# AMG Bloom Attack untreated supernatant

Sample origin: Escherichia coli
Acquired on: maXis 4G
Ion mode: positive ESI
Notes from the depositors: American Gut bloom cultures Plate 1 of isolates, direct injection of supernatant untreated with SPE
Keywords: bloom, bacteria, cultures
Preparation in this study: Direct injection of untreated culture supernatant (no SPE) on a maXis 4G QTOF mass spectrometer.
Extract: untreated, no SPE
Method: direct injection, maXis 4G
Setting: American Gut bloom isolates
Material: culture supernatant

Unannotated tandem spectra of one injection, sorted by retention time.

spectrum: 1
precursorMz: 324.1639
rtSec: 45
masses: [301.1613, 292.1652, 273.1379, 272.1369, 271.1541, 269.1621, 255.1120, 229.1561, 227.1166, 213.0894, 211.0885, 210.0902, 201.0847, 200.1516, 195.0831, 183.1513, 183.1290, 178.0902, 164.0931, 112.0869, 110.0718, 86.0963]
heights: [23, 49, 11, 81, 6, 33, 7, 33, 6, 13, 9, 100, 8, 22, 7, 24, 7, 9, 25, 15, 7, 9]

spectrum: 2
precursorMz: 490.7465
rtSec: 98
masses: [488.2570, 361.6921, 361.1899, 360.6885, 341.1813, 303.1565, 261.1229, 245.1299, 244.1302, 229.1563, 217.1353, 182.0455, 176.1174, 129.1026, 120.0817, 116.0714, 110.0715, 86.0967, 84.0807, 84.0451]
heights: [3, 9, 43, 100, 4, 2, 3, 4, 5, 8, 3, 2, 2, 9, 3, 13, 10, 3, 4, 4]

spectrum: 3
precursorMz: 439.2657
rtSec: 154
masses: [439.2654, 328.1956, 327.1918, 326.1884, 325.2118, 324.2099, 296.2184, 230.1443, 229.1414, 215.1267, 212.1339, 211.1319, 184.1414, 183.1380, 126.0472, 116.0639, 98.0534, 87.0943, 86.0912]
heights: [74, 3, 10, 65, 8, 47, 3, 6, 50, 3, 9, 100, 6, 57, 5, 20, 7, 2, 44]

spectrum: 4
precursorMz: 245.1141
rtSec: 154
masses: [245.1146, 228.0933, 222.0948, 218.1212, 217.1192, 200.0914, 172.1003, 170.0991, 155.0550, 154.0650, 153.0569, 151.1095, 148.0647, 131.0467, 125.0629, 121.0752, 121.0498, 120.0732, 119.0492, 110.0571, 98.0531, 86.0923]
heights: [100, 1, 1, 4, 10, 1, 3, 1, 1, 28, 2, 1, 2, 2, 2, 4, 1, 29, 1, 1, 3, 3]

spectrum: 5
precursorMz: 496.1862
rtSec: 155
masses: [496.1855, 478.1823, 450.1887, 380.1302, 379.1284, 353.1494, 352.1414, 351.1396, 328.1648, 267.0684, 266.0659, 238.0771, 215.1000, 211.1064, 184.1184, 183.1163, 183.0432, 169.0315, 155.0534, 120.0573, 86.0807]
heights: [4, 4, 4, 6, 23, 2, 17, 100, 8, 4, 35, 2, 5, 4, 3, 24, 5, 3, 3, 2, 4]

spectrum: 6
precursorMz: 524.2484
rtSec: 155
masses: [409.2083, 408.1196, 381.2156, 326.1496, 313.1372, 312.1357, 311.1591, 310.1562, 263.0923, 261.0761, 229.1141, 215.1014, 213.1205, 198.0966, 197.0930, 185.1300, 170.1053, 169.1030, 136.0504, 120.0585, 116.0496, 86.0803]
heights: [28, 9, 7, 8, 14, 89, 6, 38, 9, 8, 6, 10, 20, 10, 100, 20, 8, 70, 10, 11, 32, 15]

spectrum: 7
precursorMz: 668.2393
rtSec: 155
masses: [668.2413, 651.2216, 441.1720, 440.1707, 343.1360, 341.1202, 326.1123, 309.0895, 245.0701, 244.0862, 239.0966, 230.1168, 229.1138, 213.0657, 212.0648, 201.0864, 195.0416, 184.0761, 183.1152, 167.0511, 120.0580, 86.0807]
heights: [12, 4, 23, 100, 4, 5, 5, 10, 7, 5, 4, 8, 62, 4, 35, 12, 6, 10, 5, 13, 4, 5]

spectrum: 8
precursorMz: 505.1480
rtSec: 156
masses: [277.0715, 249.0843, 230.0879, 230.0439, 229.0852, 136.0344, 86.0701]
heights: [4, 11, 12, 6, 100, 20, 6]

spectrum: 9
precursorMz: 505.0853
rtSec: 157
masses: [277.0349, 250.0568, 249.0534, 231.0170, 230.0606, 230.0157, 229.0571, 229.0011, 226.0218, 212.9943, 136.0175, 86.0592]
heights: [3, 2, 10, 2, 10, 17, 100, 2, 4, 2, 20, 8]

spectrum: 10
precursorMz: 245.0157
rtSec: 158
masses: [245.0158, 217.0332, 199.0370, 172.0330, 155.0021, 154.0031, 152.9960, 125.0117, 121.0275, 120.0248, 103.0058, 99.0161, 98.0143]
heights: [100, 8, 1, 3, 3, 31, 4, 1, 6, 46, 1, 1, 8]

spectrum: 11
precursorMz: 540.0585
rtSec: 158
masses: [537.0530, 418.0478, 409.0565, 391.0549, 316.0426, 308.0570, 294.0467, 230.0083, 228.0291, 216.0412, 215.0400, 211.0481, 201.0474, 200.0475, 195.0233, 183.0653, 183.0298, 167.0405, 155.0463, 141.0372, 125.9962, 86.0562]
heights: [7, 8, 6, 4, 8, 10, 6, 4, 19, 13, 100, 9, 7, 66, 6, 15, 8, 4, 10, 9, 6, 20]

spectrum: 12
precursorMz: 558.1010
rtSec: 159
masses: [361.0483, 360.0458, 264.0349, 263.0324, 199.0627, 171.0800, 126.0032]
heights: [22, 100, 4, 29, 3, 4, 2]

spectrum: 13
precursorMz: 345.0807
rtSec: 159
masses: [330.0534, 252.0493, 251.0487, 234.0280, 233.0458, 230.0645, 229.0623, 224.0691, 223.0634, 217.0617, 211.0604, 206.0479, 183.0750, 179.0656, 178.0611, 165.9917, 138.0098, 116.0230, 111.0273, 110.0262, 93.0073, 86.0611]
heights: [3, 8, 76, 5, 4, 7, 60, 7, 53, 7, 4, 5, 5, 3, 30, 11, 4, 55, 6, 100, 3, 33]

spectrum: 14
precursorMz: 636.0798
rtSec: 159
masses: [636.0793, 522.0659, 521.0635, 494.0833, 493.0798, 489.0739, 377.0365, 376.0336, 359.0722, 358.0663, 279.0203, 262.0198, 261.0534, 261.0174, 234.0362, 233.0706, 233.0342, 136.0201, 121.0343, 120.0313, 116.0230, 86.0611]
heights: [10, 4, 9, 3, 6, 3, 23, 100, 3, 13, 9, 9, 8, 60, 7, 10, 48, 18, 2, 26, 11, 5]

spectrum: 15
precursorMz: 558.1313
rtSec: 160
masses: [361.0673, 360.0651, 264.0491, 263.0463, 199.0746, 171.0893, 126.0099]
heights: [23, 100, 4, 31, 3, 4, 2]

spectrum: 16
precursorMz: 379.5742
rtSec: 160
masses: [344.0602, 326.0559, 268.0706, 246.0451, 245.0430, 229.0712, 229.0373, 228.0260, 227.0232, 218.0596, 217.0577, 199.0378, 183.0487, 171.0520, 169.0741, 169.0381, 143.0675, 141.0514, 120.0393, 118.0443, 102.0192, 84.0139]
heights: [71, 21, 50, 13, 78, 11, 32, 10, 60, 14, 86, 29, 13, 53, 11, 25, 74, 10, 42, 100, 61, 26]

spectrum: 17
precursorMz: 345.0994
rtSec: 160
masses: [279.0484, 261.0453, 252.0654, 251.0620, 234.0413, 230.0778, 229.0741, 224.0761, 223.0766, 217.0746, 211.0687, 183.0851, 179.0736, 178.0715, 166.0014, 138.0178, 116.0289, 111.0333, 110.0321, 95.0274, 86.0660, 83.0321]
heights: [4, 3, 9, 75, 7, 5, 60, 7, 49, 5, 5, 6, 3, 32, 13, 6, 46, 5, 100, 5, 34, 3]

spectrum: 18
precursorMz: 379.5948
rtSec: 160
masses: [345.0855, 344.0794, 342.0741, 326.0725, 268.0861, 246.0594, 245.0556, 244.0571, 229.0853, 229.0505, 227.0348, 218.0710, 217.0690, 199.0480, 183.0581, 171.0618, 169.0472, 143.0748, 120.0454, 118.0510, 102.0243, 84.0191]
heights: [12, 79, 10, 22, 56, 9, 71, 9, 10, 31, 53, 13, 74, 25, 14, 51, 14, 51, 30, 100, 50, 21]

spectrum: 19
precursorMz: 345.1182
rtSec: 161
masses: [261.0602, 252.0772, 251.0765, 234.0529, 233.0717, 230.0901, 229.0858, 224.0913, 223.0892, 217.0841, 206.0661, 183.0928, 179.0821, 178.0822, 166.0112, 138.0269, 116.0362, 111.0413, 110.0379, 95.0324, 86.0704, 83.0365]
heights: [4, 9, 73, 6, 4, 7, 62, 5, 47, 5, 5, 5, 4, 33, 9, 5, 40, 6, 100, 4, 25, 5]

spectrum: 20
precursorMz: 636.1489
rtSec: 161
masses: [636.1489, 522.1235, 521.1207, 494.1357, 493.1335, 489.1238, 378.0804, 377.0781, 376.0744, 358.1055, 279.0513, 262.0488, 261.0822, 261.0457, 244.0569, 234.0616, 233.0943, 233.0590, 136.0348, 120.0448, 116.0354, 86.0702]
heights: [10, 3, 10, 3, 7, 3, 3, 20, 100, 12, 8, 9, 8, 59, 3, 6, 9, 36, 12, 20, 10, 4]

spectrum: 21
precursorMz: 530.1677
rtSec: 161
masses: [530.1678, 399.1055, 377.1341, 376.1317, 303.0799, 302.0767, 284.0696, 274.0882, 230.1018, 229.0994, 155.0437, 127.0554, 120.0514]
heights: [19, 5, 2, 10, 3, 16, 4, 5, 17, 100, 26, 22, 7]

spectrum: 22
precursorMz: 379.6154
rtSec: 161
masses: [345.1024, 344.0974, 326.0883, 316.0912, 269.1035, 268.0983, 246.0682, 245.0692, 229.0614, 227.0476, 218.0848, 217.0808, 199.0603, 194.0775, 183.0686, 171.0706, 169.0571, 143.0830, 120.0503, 118.0569, 102.0299, 84.0236]
heights: [12, 72, 16, 10, 10, 50, 12, 74, 30, 44, 12, 78, 23, 12, 13, 38, 12, 62, 30, 100, 46, 28]

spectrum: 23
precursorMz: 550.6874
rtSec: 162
masses: [399.1272, 366.1533, 365.1499, 360.1240, 338.1642, 337.1588, 263.0888, 252.0862, 245.0808, 240.1279, 236.1033, 235.1002, 231.0731, 230.0703, 217.0927, 213.0469, 183.1150, 155.0519, 136.0495, 133.0356, 127.0617, 120.0576]
heights: [3, 3, 19, 4, 3, 12, 7, 5, 9, 4, 3, 21, 12, 100, 13, 9, 11, 20, 33, 4, 6, 5]

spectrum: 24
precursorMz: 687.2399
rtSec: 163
masses: [685.2778, 684.2766, 535.1907, 534.1468, 441.1947, 440.1917, 331.1315, 309.1023, 288.0816, 230.1291, 229.1241, 218.0624, 217.0538, 212.0752, 207.0849, 189.0616, 185.0672, 183.1240, 171.0523, 167.0592, 157.0766, 120.0650]
heights: [13, 7, 6, 7, 7, 30, 8, 8, 11, 14, 100, 9, 23, 17, 9, 11, 12, 8, 10, 14, 7, 13]

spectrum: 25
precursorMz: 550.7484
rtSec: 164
masses: [399.1705, 366.1922, 365.1900, 360.1633, 337.1969, 263.1188, 252.1140, 245.1091, 240.1524, 235.1258, 231.0986, 230.0954, 218.1204, 217.1167, 213.0708, 183.1353, 155.0691, 136.0647, 133.0499, 127.0766, 120.0704, 116.0615]
heights: [3, 3, 18, 4, 13, 9, 5, 8, 3, 17, 11, 100, 3, 13, 9, 9, 18, 28, 5, 5, 4, 3]

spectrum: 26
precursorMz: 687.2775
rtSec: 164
masses: [685.3110, 684.3134, 535.2196, 534.1762, 440.2162, 359.1420, 331.1510, 309.1203, 288.0949, 230.1396, 229.1364, 218.0747, 217.0649, 212.0863, 207.0965, 189.0733, 185.0776, 183.1343, 171.0619, 167.0686, 120.0711, 86.0895]
heights: [34, 15, 9, 9, 25, 8, 13, 6, 10, 13, 100, 17, 23, 12, 7, 12, 10, 6, 7, 15, 12, 9]

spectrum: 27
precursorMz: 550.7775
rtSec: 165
masses: [399.1954, 366.2138, 365.2090, 360.1800, 337.2148, 263.1328, 252.1266, 245.1212, 240.1655, 235.1388, 231.1095, 230.1080, 217.1288, 213.0818, 183.1452, 155.0775, 136.0723, 133.0576, 127.0833, 120.0773, 116.0673, 86.0946]
heights: [4, 4, 18, 4, 11, 9, 5, 9, 4, 17, 9, 100, 16, 9, 10, 17, 30, 4, 5, 4, 4, 3]

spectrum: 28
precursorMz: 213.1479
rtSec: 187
masses: [213.1463, 196.0713, 194.0886, 190.0412, 185.0754, 184.1725, 184.1583, 176.0271, 167.0604, 166.0539, 162.0069, 143.0632, 130.0526, 126.0934, 125.9840, 118.0459, 110.0723, 108.0450, 95.0947, 86.0954, 84.9520, 75.0448]
heights: [100, 1, 1, 1, 2, 1, 1, 1, 2, 2, 1, 1, 1, 1, 1, 1, 1, 1, 1, 1, 1, 1]

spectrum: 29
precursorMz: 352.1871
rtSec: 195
masses: [352.1885, 306.1481, 279.1912, 278.1865, 236.1117, 235.1068, 235.0583, 225.1291, 207.1117, 194.1114, 180.1204, 179.1657, 179.1174, 179.0835, 166.0829, 137.1085, 135.0564, 124.0557, 123.0525, 119.0626, 116.0725, 105.0313]
heights: [57, 5, 4, 4, 15, 100, 4, 4, 9, 5, 14, 4, 83, 6, 4, 15, 5, 4, 13, 4, 10, 4]

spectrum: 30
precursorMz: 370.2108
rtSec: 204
masses: [301.1319, 274.1382, 273.1359, 273.0735, 271.0971, 255.1307, 230.1558, 229.1558, 229.0669, 217.0739, 214.0542, 212.0577, 211.1244, 206.0559, 200.1153, 188.0492, 184.1484, 183.1475, 178.0629, 160.0498, 144.0814, 86.0978]
heights: [91, 12, 100, 6, 6, 6, 6, 68, 8, 5, 6, 5, 11, 45, 7, 12, 7, 7, 45, 18, 6, 13]
